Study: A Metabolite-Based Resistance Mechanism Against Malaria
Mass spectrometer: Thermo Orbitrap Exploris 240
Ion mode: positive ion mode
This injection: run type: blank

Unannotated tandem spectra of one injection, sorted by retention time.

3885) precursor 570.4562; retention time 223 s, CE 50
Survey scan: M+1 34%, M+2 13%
79.904 91
96.859 81
188.812 100
202.938 71

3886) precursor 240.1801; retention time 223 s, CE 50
52.628 83
74.385 100
101.736 84
102.393 93

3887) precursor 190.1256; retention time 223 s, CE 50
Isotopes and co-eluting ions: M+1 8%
43.930 95
62.136 79
75.600 71
82.830 85
84.412 79
101.701 87
152.008 86
152.809 100
167.513 77

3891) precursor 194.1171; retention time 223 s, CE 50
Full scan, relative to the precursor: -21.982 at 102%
58.065 37
107.049 21
135.044 100
194.118 77

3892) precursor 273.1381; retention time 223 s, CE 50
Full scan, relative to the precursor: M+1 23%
57.160 25
156.322 27
167.073 100
172.615 23
180.081 97
273.137 60

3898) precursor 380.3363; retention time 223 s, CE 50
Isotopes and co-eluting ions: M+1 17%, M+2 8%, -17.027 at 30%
89.756 100
243.795 96

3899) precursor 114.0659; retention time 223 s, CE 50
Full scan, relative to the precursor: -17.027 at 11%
44.049 83
52.063 20
61.970 20
114.066 100

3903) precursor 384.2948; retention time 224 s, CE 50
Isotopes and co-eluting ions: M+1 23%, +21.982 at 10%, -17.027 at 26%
59.049 86
83.319 87
94.607 85
131.377 84
199.623 100
288.008 92

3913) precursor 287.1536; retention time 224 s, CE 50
97.005 36
130.957 14
135.019 16
177.068 51
180.080 100
181.089 30

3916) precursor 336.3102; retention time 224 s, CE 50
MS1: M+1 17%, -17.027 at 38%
62.166 86
81.301 79
81.425 100
90.000 89
158.566 89

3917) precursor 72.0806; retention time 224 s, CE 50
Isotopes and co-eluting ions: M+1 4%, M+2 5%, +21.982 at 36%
45.589 19
72.081 100

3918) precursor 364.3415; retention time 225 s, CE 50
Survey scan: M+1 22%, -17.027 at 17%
57.673 92
63.362 86
73.524 91
75.090 81
117.193 91
128.559 76
136.005 100
222.381 78

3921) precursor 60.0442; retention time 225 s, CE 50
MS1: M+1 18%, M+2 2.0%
42.034 1
43.018 30
60.044 100

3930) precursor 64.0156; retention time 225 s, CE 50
40.674 89
40.783 84
46.039 88
48.951 100
51.079 99

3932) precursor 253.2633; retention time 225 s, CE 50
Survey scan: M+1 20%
78.396 19
83.001 20
85.076 19
132.231 18
253.264 100

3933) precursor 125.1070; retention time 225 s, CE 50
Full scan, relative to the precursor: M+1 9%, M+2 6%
62.202 19
64.359 17
125.108 100

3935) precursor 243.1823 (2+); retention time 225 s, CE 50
57.930 42
68.774 41
73.443 41
75.869 38
79.002 38
97.923 48
99.444 44
102.091 100
103.875 48
182.638 38

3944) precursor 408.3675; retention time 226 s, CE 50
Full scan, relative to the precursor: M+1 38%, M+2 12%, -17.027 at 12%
73.643 85
77.984 84
78.361 90
95.307 100
95.314 94
112.168 85
126.442 87
205.417 93
359.931 84
384.934 97

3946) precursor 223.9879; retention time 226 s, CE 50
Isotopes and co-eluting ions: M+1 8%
58.627 84
101.361 100
140.331 87
145.268 95

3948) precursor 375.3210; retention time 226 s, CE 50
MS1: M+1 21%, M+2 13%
64.610 74
77.705 83
94.216 89
193.279 79
245.304 100

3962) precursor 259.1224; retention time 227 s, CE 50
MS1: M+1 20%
68.789 21
78.263 19
81.558 18
84.812 18
91.227 20
122.086 16
167.073 100

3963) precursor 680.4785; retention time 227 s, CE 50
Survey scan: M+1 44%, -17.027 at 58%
72.733 94
214.859 100

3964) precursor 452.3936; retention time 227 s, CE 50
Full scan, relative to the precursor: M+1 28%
89.060 100
91.976 58
102.880 57
376.876 61

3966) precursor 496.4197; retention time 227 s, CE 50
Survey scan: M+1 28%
89.060 100
126.135 58
160.974 56
236.928 57

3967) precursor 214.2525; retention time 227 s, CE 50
52.549 55
61.299 63
61.937 63
83.145 70
100.644 53
214.253 100

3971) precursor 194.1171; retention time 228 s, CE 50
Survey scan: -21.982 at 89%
58.065 34
135.044 100
136.830 14
136.845 13
194.117 41

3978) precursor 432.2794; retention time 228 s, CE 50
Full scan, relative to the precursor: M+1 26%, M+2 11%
94.916 94
173.380 100

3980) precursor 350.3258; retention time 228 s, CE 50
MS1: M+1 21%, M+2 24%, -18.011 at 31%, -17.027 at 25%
77.017 89
90.126 96
117.109 100
259.874 88

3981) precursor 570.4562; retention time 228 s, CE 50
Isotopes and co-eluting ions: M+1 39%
89.060 100
91.355 66
147.804 70
184.946 72
228.433 83

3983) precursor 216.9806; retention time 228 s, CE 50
53.944 99
62.247 100
101.460 99
104.792 88
